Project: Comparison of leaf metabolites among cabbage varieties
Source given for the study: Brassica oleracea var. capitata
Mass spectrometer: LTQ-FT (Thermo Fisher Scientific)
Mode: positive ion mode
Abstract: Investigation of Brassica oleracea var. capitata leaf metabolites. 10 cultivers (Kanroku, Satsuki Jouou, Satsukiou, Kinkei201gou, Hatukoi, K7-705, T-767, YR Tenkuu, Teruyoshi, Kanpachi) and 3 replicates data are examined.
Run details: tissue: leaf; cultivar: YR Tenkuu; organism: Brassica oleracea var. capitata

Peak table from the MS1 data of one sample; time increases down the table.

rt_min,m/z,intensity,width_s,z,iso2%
54.55,1124.795,1.2e4,41,-,-
54.55,628.499,1.1e4,16,-,-
54.55,359.743,1.1e4,21,-,-
54.55,1101.764,9.3e3,40,-,-
54.55,1200.768,9.0e3,25,-,-
54.61,925.271,9.1e3,25,-,-
54.73,1370.382,2.6e4,190,1,-
54.73,378.018,1.2e4,25,-,-
54.73,1139.617,9.8e3,25,-,-
54.76,309.997,3.0e4,18,-,-
54.76,539.618,1.1e4,23,-,-
54.76,1148.327,8.6e3,16,-,-
54.76,1125.543,7.6e3,52,-,-
54.76,1101.611,6.3e3,17,-,-
54.79,609.270,2.9e4,16,-,-
54.79,541.280,1.1e4,9,-,-
54.79,810.342,7.3e3,21,-,-
54.82,584.473,1.2e4,19,-,-
54.82,497.111,1.1e4,18,-,-
54.82,1146.329,9.9e3,14,-,-
54.82,1017.496,9.7e3,32,-,-
54.82,359.751,9.6e3,16,-,-
54.82,1126.607,7.2e3,14,-,-
54.84,376.021,1.2e4,10,-,-
54.84,1384.400,1.1e4,32,-,-
54.87,1123.825,6.2e3,9,-,-
54.87,271.188,5.9e3,18,-,-
54.90,380.040,2.1e4,25,-,-
54.90,570.509,1.1e4,9,-,-
54.90,1297.367,9.1e3,19,-,-
54.90,1029.516,8.2e3,12,-,-
54.90,237.187,7.4e3,23,-,-
54.90,1121.731,6.3e3,10,-,-
54.93,540.447,1.4e4,10,-,-
54.93,845.692,1.2e4,14,-,-
54.93,1382.399,9.1e3,10,-,-
54.93,1147.328,8.1e3,10,-,-
54.96,864.654,1.8e4,17,-,-
54.96,702.551,1.6e4,14,-,-
54.96,266.232,1.4e4,28,-,-
54.96,934.648,1.4e4,9,-,-
54.96,1385.399,9.8e3,9,-,-
54.96,842.653,7.1e3,17,-,-
55.02,223.484,8.6e3,17,-,-
55.05,469.354,3.3e4,8,-,-
55.05,608.268,9.3e3,31,-,-
55.07,235.174,2.1e4,11,-,-
55.07,657.266,2.1e4,13,-,-
55.07,1102.636,2.1e4,8,-,-
55.07,540.964,1.7e4,6,-,-
55.07,1495.813,1.6e4,38,-,-
55.07,541.266,1.0e4,9,-,-
55.07,810.978,9.4e3,9,-,-
55.07,235.171,5.8e3,16,-,-
55.10,1080.222,2.4e4,6,3,-
55.10,834.409,2.1e4,25,-,-
55.10,640.288,2.0e4,11,-,-
55.10,1101.773,1.9e4,9,1,-
55.10,376.051,1.9e4,13,-,-
55.10,546.613,1.8e4,8,-,-
55.10,541.291,1.8e4,9,-,-
55.10,1101.558,1.1e4,13,-,-
55.10,609.324,9.3e3,12,-,-
55.10,540.913,8.4e3,10,-,-
55.13,1114.554,4.0e4,23,2,-
55.13,818.397,2.1e4,14,2,-
55.15,310.995,7.7e3,13,-,-
55.15,818.376,7.0e3,9,-,-
55.20,309.986,7.4e3,12,-,-
55.23,311.992,2.5e4,18,1,44
55.23,534.937,2.0e4,9,-,-
55.23,265.953,1.5e4,4,-,-
55.23,1081.558,8.6e3,12,-,-
55.23,812.922,7.1e3,10,-,-
55.23,236.187,6.5e3,10,-,-
55.23,1361.834,4.8e3,18,-,-
55.25,818.366,7.2e3,9,-,-
55.28,610.319,4.2e3,10,-,-
55.32,265.954,2.7e4,6,-,-
55.32,1218.472,4.9e3,22,-,-
55.35,309.986,7.3e3,12,-,-
55.35,306.980,5.9e3,9,-,-
55.35,553.262,4.1e3,10,-,-
55.37,1125.728,4.1e3,23,-,-
55.37,580.273,3.8e3,12,-,-
55.40,1141.664,5.3e3,10,-,-
55.42,267.951,3.0e4,12,-,-
55.42,269.948,1.0e4,12,-,-
55.45,811.844,3.0e3,15,-,-
55.47,265.954,3.5e4,10,-,-
55.47,609.222,3.6e3,15,-,-
55.49,1220.566,7.3e3,4,-,-
55.49,810.826,4.9e3,21,-,-
55.49,609.324,4.8e3,10,-,-
55.49,1103.637,4.5e3,25,-,-
55.49,1361.154,4.3e3,12,-,-
55.49,376.021,3.7e3,19,-,-
55.54,380.032,2.5e4,18,1,-
55.54,309.986,8.4e3,13,-,-
55.54,1280.561,3.6e3,9,-,-
55.54,551.329,3.4e3,12,-,-
55.54,609.348,2.0e3,12,-,-
55.57,269.948,9.7e3,7,-,-
55.57,611.309,4.0e3,18,-,-
55.57,834.362,3.4e3,7,-,-
55.57,811.959,2.8e3,16,-,-
55.59,378.044,3.1e3,25,-,-
55.62,1102.561,3.3e3,25,-,-
55.62,1122.547,3.1e3,9,-,-
55.62,377.032,2.9e3,20,-,-
55.64,311.005,3.3e3,15,-,-
55.64,844.460,2.6e3,7,-,-
55.74,1141.657,5.6e3,21,-,-
55.74,641.289,3.7e3,16,-,-
55.77,308.997,1.1e4,13,-,-
55.77,269.948,1.0e4,13,-,-
55.77,1114.984,8.9e3,13,-,-
55.77,570.325,7.7e3,16,2,-
55.77,810.977,4.9e3,7,-,-
55.79,811.902,2.8e4,7,-,-
55.79,1081.222,1.3e4,9,-,-
55.79,310.994,1.2e4,12,-,-
55.79,818.898,1.1e4,6,-,-
55.79,611.263,9.9e3,10,-,-
55.79,1495.810,9.9e3,21,-,-
55.79,1102.772,7.6e3,9,-,-
55.79,1118.649,7.6e3,16,-,-
55.79,835.412,6.7e3,13,-,-
55.79,1103.625,6.2e3,10,-,-
55.79,533.265,6.0e3,7,-,-
55.79,834.393,5.5e3,9,-,-
55.79,223.480,5.1e3,18,-,-
55.79,1125.542,4.9e3,29,-,-
55.79,223.482,3.9e3,21,-,-
55.79,818.936,3.7e3,10,-,-
55.79,540.927,3.4e3,16,-,-
55.81,307.989,1.4e4,7,-,-
55.81,1080.219,1.2e4,6,-,-
55.81,608.274,1.1e4,9,-,-
55.81,810.824,5.0e3,10,-,-
55.81,611.310,3.4e3,13,-,-
55.84,236.184,3.3e4,6,-,-
55.89,1125.612,4.5e3,49,-,-
55.89,310.008,3.5e3,17,-,-
55.91,1218.475,4.1e3,7,-,-
55.91,611.276,3.6e3,6,-,-
55.96,312.998,1.7e4,12,-,-
55.96,307.989,8.8e3,14,-,-
55.96,811.481,2.2e3,15,-,-
56.04,235.179,3.3e4,18,-,-
56.06,1102.619,7.5e3,14,-,-
56.06,497.747,3.2e3,12,-,-
56.06,1115.523,3.0e3,12,-,-
56.06,311.982,1.8e3,12,-,-
56.06,1104.762,1.8e3,9,-,-
56.09,1361.214,3.6e3,18,-,-
56.12,379.039,8.5e3,51,-,-
56.14,1101.618,1.1e4,11,-,-
56.14,1126.544,3.5e3,11,-,-
56.16,311.004,4.5e3,8,-,-
56.19,641.288,3.5e3,23,-,-
56.19,1122.551,3.1e3,21,-,-
56.21,267.952,2.7e4,6,-,-
56.21,267.945,4.3e3,6,-,-
56.21,625.253,4.1e3,24,-,-
56.21,1361.159,2.6e3,18,-,-
56.24,810.340,4.0e4,7,2,-
56.24,810.455,2.9e4,7,1,-
56.24,811.440,2.6e4,6,-,-
56.24,819.417,2.5e4,7,-,-
56.24,380.032,2.3e4,35,-,-
56.24,307.989,1.8e4,12,-,-
56.24,309.986,1.4e4,6,-,-
56.24,570.828,1.3e4,10,-,-
56.24,608.275,1.2e4,12,-,-
56.24,1102.636,1.2e4,27,1,-
56.24,1362.770,1.2e4,12,-,-
56.24,269.948,1.1e4,15,-,-
56.24,570.326,1.1e4,7,-,-
56.24,534.937,1.0e4,15,-,-
56.24,609.314,9.3e3,11,-,-
56.24,810.477,7.1e3,15,2,-
56.24,280.006,6.0e3,10,-,-
56.24,819.918,5.8e3,23,-,-
56.24,810.303,5.2e3,21,-,-
56.24,1123.797,4.9e3,10,-,-
56.24,540.930,4.2e3,7,-,-
56.24,811.959,4.0e3,16,-,-
56.24,1218.520,4.0e3,14,-,-
56.24,223.481,3.1e3,30,-,-
56.24,812.380,3.0e3,12,-,-
56.24,818.876,2.9e3,15,-,-
56.26,829.391,6.5e3,7,-,-
56.26,1116.555,4.6e3,14,-,-
56.26,818.898,4.4e3,46,-,-
56.29,1123.719,1.7e4,62,-,-
56.31,313.991,8.5e3,9,-,-
56.31,308.977,4.4e3,11,-,-
56.34,236.184,2.8e4,8,-,-
56.34,821.390,3.0e3,18,-,-
56.36,312.998,2.1e4,20,-,-
56.36,309.986,9.1e3,11,-,-
56.36,378.040,5.9e3,17,-,-
56.36,223.483,3.7e3,23,-,-
56.36,1218.473,3.4e3,30,-,-
56.36,376.046,2.5e3,32,-,-
56.36,818.437,2.4e3,13,-,-
56.36,1103.781,2.2e3,12,-,-
56.39,378.028,6.5e3,15,-,-
56.39,818.396,5.1e3,31,-,-
56.39,223.478,3.0e3,8,-,-
56.41,812.402,2.8e3,14,-,-
56.44,609.326,3.8e3,20,-,-
56.44,1125.761,3.1e3,17,-,-
56.46,267.951,2.8e4,14,-,-
56.46,1447.787,2.6e3,11,-,-
56.46,307.983,1.8e3,12,-,-
56.49,309.004,3.8e4,17,-,-
56.49,269.948,8.6e3,17,-,-
56.49,1103.642,2.4e3,8,-,-
56.49,1115.483,2.0e3,14,-,-
56.52,1126.048,3.6e3,8,-,-
56.52,818.376,3.1e3,14,-,-
56.57,613.276,3.0e3,14,-,-
56.59,812.921,2.7e3,20,-,-
56.62,607.244,2.6e3,8,-,-
56.64,312.005,2.7e3,23,-,-
56.64,821.892,2.4e3,9,-,-
56.67,540.594,1.9e3,17,-,-
56.67,309.978,1.8e3,12,-,-
56.69,310.008,2.4e3,11,-,-
56.72,307.989,6.7e3,11,-,-
56.72,308.009,3.5e3,9,-,-
56.77,819.917,2.9e3,8,-,-
56.77,1218.609,2.1e3,14,-,-
56.82,540.623,1.9e3,14,-,-
